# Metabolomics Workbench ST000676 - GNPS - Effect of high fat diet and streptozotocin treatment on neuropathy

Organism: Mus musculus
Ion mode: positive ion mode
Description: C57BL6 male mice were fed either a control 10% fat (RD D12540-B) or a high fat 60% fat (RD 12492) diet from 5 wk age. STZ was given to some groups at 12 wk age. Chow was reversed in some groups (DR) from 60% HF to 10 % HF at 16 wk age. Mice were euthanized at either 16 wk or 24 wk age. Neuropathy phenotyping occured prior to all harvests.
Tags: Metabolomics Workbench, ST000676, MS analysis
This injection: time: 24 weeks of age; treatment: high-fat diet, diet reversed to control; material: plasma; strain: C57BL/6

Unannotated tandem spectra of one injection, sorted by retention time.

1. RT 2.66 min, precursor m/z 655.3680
337.0249:24 393.0865:27 394.0906:23 525.1823:51 526.1849:109 581.2438:119 582.2466:278 637.3074:76 638.3092:999 639.3246:22

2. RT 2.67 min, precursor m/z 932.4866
279.1579:22 581.2440:96 637.3067:999 654.3328:510 932.4871:158

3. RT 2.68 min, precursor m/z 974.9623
581.2433:108 637.3079:999 638.3097:177 639.3143:60 640.3146:34 654.3340:253 655.3395:44 659.2901:677 660.2910:85 966.4503:50 974.9633:822

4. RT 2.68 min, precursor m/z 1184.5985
119.0850:21 397.2020:52 411.1804:26 531.2755:999 548.3033:146 637.3071:72 654.3316:32 1184.6058:489

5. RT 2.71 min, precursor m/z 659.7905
659.2904:999 659.4019:6 659.7866:122

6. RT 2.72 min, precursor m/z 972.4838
581.2448:115 637.3074:999 638.3105:128 654.3342:438 655.3345:41 972.4844:348

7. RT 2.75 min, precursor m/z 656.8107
525.1794:30 526.1866:25 527.1854:62 581.2416:124 582.2478:95 583.2493:294 584.2532:40 616.1810:32 637.3083:451 639.3113:999 640.3146:180 648.2938:23 654.3282:67 656.8080:205

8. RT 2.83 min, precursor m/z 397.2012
91.0558:30 101.0284:28 107.0898:44 111.0481:15 119.0292:38 119.0847:630 133.0626:172 133.0998:27 135.0768:46 145.1073:23 149.0932:17 181.0954:13 205.0840:39 207.1006:41 263.1285:249 263.1491:23 296.1949:49 315.2184:38 315.2328:38 323.2155:25 352.3164:35 397.1994:999

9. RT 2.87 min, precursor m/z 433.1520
107.0830:32 119.0835:252 120.0887:208 133.0962:35 135.0779:136 136.0823:129 147.0150:22 155.1250:38 227.0239:28 244.9890:29 281.1354:99 321.0300:613 321.2134:44 345.0603:23 350.1785:23 377.0621:36 377.0915:947 395.2481:24 414.8867:62 415.2016:37 416.2144:999 416.2469:112 433.1577:786

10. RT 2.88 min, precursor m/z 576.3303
104.1054:22 111.0450:20 119.0852:231 133.0658:65 147.1194:20 149.0221:66 184.0712:41 205.0871:31 206.0894:20 207.0975:28 235.1458:37 263.1325:86 279.1560:24 280.1603:54 281.1637:67 307.1229:27 397.2029:141 433.1586:53 434.1605:64 517.2718:29 531.2757:990 531.3272:20 558.4810:24 559.3010:74 559.3315:50 576.3384:999

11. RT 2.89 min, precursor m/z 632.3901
100.1074:13 100.1137:10 101.0690:15 101.1105:49 102.1272:201 119.0893:22 207.0949:10 263.1248:32 353.2609:19 354.3777:22 354.3923:19 354.4074:28 469.3521:22 508.1833:23 531.2830:96 532.2646:42 532.2953:31 533.2859:104 542.1452:16 547.3301:31 547.3714:23 560.4139:32 573.1858:32 588.1946:16 597.3506:8 597.3972:16 615.4563:17 632.3944:999

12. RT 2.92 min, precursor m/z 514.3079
59.0623:26 100.1109:584 119.0878:74 135.0770:26 171.0308:44 212.2342:484 236.1443:87 277.2267:56 301.1359:59 321.2104:999 379.1632:88 380.1808:198 395.2428:355 395.2581:49 413.2614:92 415.1954:122 415.2114:168 433.4063:70 441.2708:47 454.2004:192 454.2174:120 455.2570:432 455.2715:244 455.2975:48 497.3038:75 497.3607:176 497.3936:301 505.9050:203

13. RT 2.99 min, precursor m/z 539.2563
104.1070:13 107.0478:46 117.0690:17 119.0872:23 131.0485:22 131.0861:46 133.0614:9 141.0667:17 144.0546:19 145.0639:10 147.0792:14 159.0816:304 175.0157:86 184.0706:62 185.0795:31 231.0802:63 253.1285:57 261.1058:56 283.0520:14 284.0633:9 477.2862:18 479.2701:29 479.2897:9 481.2708:12 483.1738:15 483.1964:102 521.3831:45 539.2596:999

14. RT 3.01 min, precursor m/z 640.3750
59.0669:15 100.1167:6 101.1058:10 102.1276:139 109.0727:14 129.0624:7 345.2687:11 539.2662:16 539.2830:9 596.1780:15 605.4401:15 640.3805:999

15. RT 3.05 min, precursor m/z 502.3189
88.1136:626 119.0920:140 133.0857:56 134.0668:74 135.0820:75 135.1181:37 147.1116:78 161.1217:41 171.1221:105 173.1280:63 173.1374:42 175.1446:85 201.1263:273 291.2279:82 313.2744:28 317.1974:114 351.1949:301 359.1978:274 361.2757:61 365.2548:322 370.3573:999 449.3981:136 467.2549:243 485.2730:318 485.3441:672

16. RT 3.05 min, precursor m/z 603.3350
59.0632:32 229.0001:19 229.0123:8 325.2679:12 379.0966:8 435.1706:148 543.2032:9 543.3732:10 545.2766:45 603.3335:999

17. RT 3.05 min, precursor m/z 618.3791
88.0803:19 88.1124:280 119.0841:7 263.1247:9 435.1675:25 435.1870:7 531.2739:62 545.2776:9 558.1635:11 559.1581:6 600.4652:8 616.2261:6 616.3943:6 618.3746:999

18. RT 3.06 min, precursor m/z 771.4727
59.0624:66 413.2642:10 471.2611:13 473.2754:37 489.2524:32 489.2711:23 531.3250:66 531.3600:10 547.3205:155 711.2659:14 713.4196:459 771.4749:999

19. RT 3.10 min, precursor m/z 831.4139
301.1416:139 553.2567:999 831.4109:320

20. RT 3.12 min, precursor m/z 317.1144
59.0603:8 98.9732:10 107.0896:7 128.9535:19 240.0862:20 256.9675:131 258.1429:11 258.2492:48 299.2313:6 299.2850:17 300.1769:6 317.1161:999

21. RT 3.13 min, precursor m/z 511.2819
59.0617:29 97.0756:12 134.0947:10 142.9388:370 184.0699:34 184.0830:17 233.0755:51 293.1921:72 301.1399:15 311.2033:15 325.2072:8 325.2415:30 444.1968:26 451.2402:36 476.2307:132 493.3442:42 494.2428:105 494.4240:56 511.2846:999

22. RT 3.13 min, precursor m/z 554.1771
119.0875:53 184.0736:332 185.0739:121 186.0836:69 207.0319:96 223.0634:288 266.9984:173 281.0474:193 297.0872:106 355.0722:494 371.0966:999 420.1957:159 496.2613:54 496.3357:48 513.2669:73 513.2964:139 536.3959:50 537.1655:56 537.3611:81 537.3793:50 552.4916:182 554.1750:113

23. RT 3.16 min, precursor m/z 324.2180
69.0667:21 85.0657:24 97.0624:50 113.0645:41 121.0991:70 149.0232:999 173.0813:67 183.1359:52 205.0840:565 223.1585:76 279.0981:64 279.1530:375 279.1697:441 282.1997:86 289.1635:22 289.1863:87 306.2462:89 307.1718:134 307.2152:45 307.2338:22

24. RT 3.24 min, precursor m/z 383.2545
301.1449:83 323.2270:999 324.2303:37 341.2394:45 383.2535:892

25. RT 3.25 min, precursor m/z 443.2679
309.2110:527 323.2279:636 324.2304:14 327.2239:19 341.2388:26 365.2365:17 383.2481:255 443.2652:999

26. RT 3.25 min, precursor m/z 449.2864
59.0619:216 104.9915:76 307.2494:32 315.2258:69 367.2834:999 389.2651:280

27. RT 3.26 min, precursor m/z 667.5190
301.1461:6 309.2114:109 323.2260:149 327.2263:5 341.2331:6 383.2486:41 607.3840:5 607.4958:143 665.3907:8 667.5204:999

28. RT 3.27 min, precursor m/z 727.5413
309.2115:101 323.2235:39 383.2495:85 443.2678:242 607.5012:49 667.5208:999 727.5331:214

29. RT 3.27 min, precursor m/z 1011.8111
309.2065:16 635.4906:15 653.5077:22 667.5207:670 727.5427:108 951.7912:38 1011.8152:999

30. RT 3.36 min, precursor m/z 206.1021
88.0243:27 93.0746:198 104.9947:120 116.0502:284 119.0936:96 121.0259:64 146.9190:106 149.0231:536 150.0241:689 164.9541:999 171.0686:287 171.1000:153 182.9595:119 187.9854:160 189.1182:121 192.9616:61

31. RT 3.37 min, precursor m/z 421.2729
59.0588:23 59.0674:27 104.9937:20 112.9937:51 113.0018:62 143.1199:208 143.1516:71 169.0233:814 231.0233:75 256.9638:48 301.1339:17 310.0492:70 314.0091:79 321.2083:53 325.0596:54 338.2007:55 338.9618:55 339.2047:164 361.1580:94 386.3269:19 386.3518:58 403.3564:80 404.1477:100 404.3676:60 421.2689:999

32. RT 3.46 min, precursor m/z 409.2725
57.0722:25 71.0879:48 113.1329:30 114.1379:24 149.0227:999 150.0268:565 167.0323:192 168.0378:67 261.1486:25 262.1469:31 279.1591:44 280.1606:127 349.2426:99 391.2961:40 392.2897:818 409.2686:270

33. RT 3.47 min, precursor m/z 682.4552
59.0620:79 119.0826:27 133.0665:31 235.1398:11 237.1733:25 253.1558:10 307.1211:31 353.1921:9 397.1995:15 411.1714:14 411.1920:11 441.1831:24 531.2625:53 531.2860:68 531.3208:11 541.3234:18 545.2612:36 600.4164:28 608.2471:44 609.2591:11 620.3176:12 637.3483:75 637.3793:23 665.3436:156 665.3867:25 665.4651:28 665.5048:24 682.4564:999

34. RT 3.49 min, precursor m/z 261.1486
88.1101:100 98.9755:999 99.9767:160 158.9942:269 159.0310:134 160.0088:404 160.0377:640 200.9977:76 201.0167:151 202.1058:227 243.1152:83

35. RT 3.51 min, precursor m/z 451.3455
59.0622:287 60.0652:31 60.0835:26 149.0256:10 173.0805:70 350.2439:53 434.2883:20 451.3506:999

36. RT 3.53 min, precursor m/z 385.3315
59.0617:70 83.0496:16 88.1103:18 102.0900:15 109.0999:19 125.1377:10 160.1201:11 174.9738:23 175.1484:12 208.2155:13 236.9191:13 267.0429:11 284.2987:34 294.2908:11 296.9833:34 298.1471:15 301.1527:11 302.1439:32 302.1536:11 302.9526:15 303.1441:58 311.1374:12 341.1361:32 367.2465:25 367.2952:13 367.3466:42 368.3586:172 385.3338:999

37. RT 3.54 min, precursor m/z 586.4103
119.0842:110 135.0825:40 269.2158:30 279.2305:26 281.1429:33 287.2175:43 289.2529:31 297.2509:45 313.2383:21 413.2608:33 414.2622:24 435.3198:21 523.4688:28 551.3887:27 551.5012:37 569.3863:999 569.4791:22 569.5081:37 586.4100:446

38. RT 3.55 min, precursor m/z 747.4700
163.1096:22 177.0898:65 178.0949:29 184.0739:20 219.1731:27 276.0972:91 294.1079:33 382.1523:20 438.1970:81 456.2161:39 488.1811:26 506.1955:314 544.2551:54 547.2835:22 562.2560:461 600.3058:75 618.3185:999 674.3868:413 730.4029:37 730.4474:224 747.4637:640

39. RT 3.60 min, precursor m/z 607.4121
59.0625:66 128.9522:16 149.0247:14 165.0853:36 173.1590:15 184.0710:19 217.0800:8 217.1044:142 301.1477:68 329.1479:31 329.1610:10 329.2393:20 413.2718:23 443.2151:6 503.1769:6 520.3460:13 547.2314:20 547.2578:20 547.3519:13 563.2377:7 566.2413:13 590.3276:14 590.3721:86 607.4167:999

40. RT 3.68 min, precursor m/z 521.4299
59.0620:123 104.1021:8 128.9542:13 130.1621:30 131.0866:7 184.0750:61 185.0846:17 193.1606:10 301.1387:37 381.2920:9 398.9835:6 414.2677:9 427.3511:18 438.2739:9 439.3279:12 445.3478:16 445.3702:9 459.2965:13 461.2466:6 463.3587:16 463.3784:6 485.4027:11 503.3184:13 503.4301:46 503.4491:16 504.3104:23 504.4106:12 521.4313:999

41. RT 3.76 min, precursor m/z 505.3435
59.0619:154 89.0575:10 111.0901:7 115.0808:15 115.0923:15 117.0866:15 121.0227:8 133.0611:12 149.0224:33 227.0840:21 338.2050:19 392.2755:7 392.2899:24 392.3090:20 423.3458:35 429.3754:50 446.3715:36 488.2942:53 496.8749:52 505.3427:999

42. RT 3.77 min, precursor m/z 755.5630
126.0208:45 337.2508:61 355.2623:52 462.2663:256 480.2775:999 498.2858:561 720.5172:27 738.5345:451 755.5539:624

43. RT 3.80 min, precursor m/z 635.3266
163.1098:20 215.1426:9 219.1752:36 223.0518:8 241.1910:12 271.2029:13 279.1147:15 305.0329:7 335.1754:16 361.0909:13 361.1107:6 411.0750:10 417.1604:5 467.1399:60 523.2017:149 573.1865:7 579.2659:187 618.1699:8 635.3281:999

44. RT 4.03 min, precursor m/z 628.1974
171.0796:55 207.0305:25 223.0626:261 238.1712:28 241.0761:60 266.9986:161 281.0506:167 297.0797:29 297.0947:54 302.1328:33 341.0204:140 355.0709:774 371.1011:892 389.1101:66 413.2711:32 429.0744:65 429.0968:121 445.1090:98 445.1270:225 461.1953:28 517.2644:95 569.3552:38 587.3371:44 593.1654:160 611.2939:310 611.3304:77 611.4847:79 628.1973:999

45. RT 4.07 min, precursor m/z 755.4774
59.0618:54 473.2709:100 531.3251:379 697.4205:773 755.4769:999

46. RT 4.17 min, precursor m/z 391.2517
57.0720:25 71.0865:45 113.1321:32 121.0284:22 149.0227:999 167.0334:173 261.1482:37 279.1597:103

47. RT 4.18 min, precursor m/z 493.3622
60.0832:26 101.1125:33 102.1274:999 103.0844:120 103.1303:292 149.0237:86 167.0358:29 391.2949:91 392.2927:90 433.3302:58 475.1656:29 475.3819:29 476.3055:65

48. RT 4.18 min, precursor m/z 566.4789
88.1125:259 161.1313:33 175.1481:21 203.1826:21 243.2146:23 369.3496:999 479.3755:53

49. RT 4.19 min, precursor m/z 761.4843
179.1061:37 219.1741:630 688.3990:22 701.3930:14 744.4586:114 761.4880:999

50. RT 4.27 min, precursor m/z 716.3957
119.0852:82 149.0231:17 269.1263:22 285.1699:26 325.3232:21 326.3424:33 381.2037:22 395.2143:31 411.1995:15 417.2327:14 431.2287:116 437.1894:38 438.2043:46 497.2108:25 539.2885:19 563.2674:69 563.2845:24 565.2981:268 614.1665:38 614.1916:78 654.1221:18 681.5044:16 699.3763:621 699.5537:14 716.4036:999

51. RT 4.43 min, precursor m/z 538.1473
59.0637:72 188.0967:21 207.0307:323 209.0094:37 223.0633:999 225.0356:28 281.0511:854 283.0477:41 297.0820:121 299.0617:252 301.1434:28 326.9712:35 397.3657:67 397.3944:23 415.0559:33 479.3712:20 480.2641:43 503.0902:59 503.1161:94 520.3774:32 521.1293:556 538.1428:432
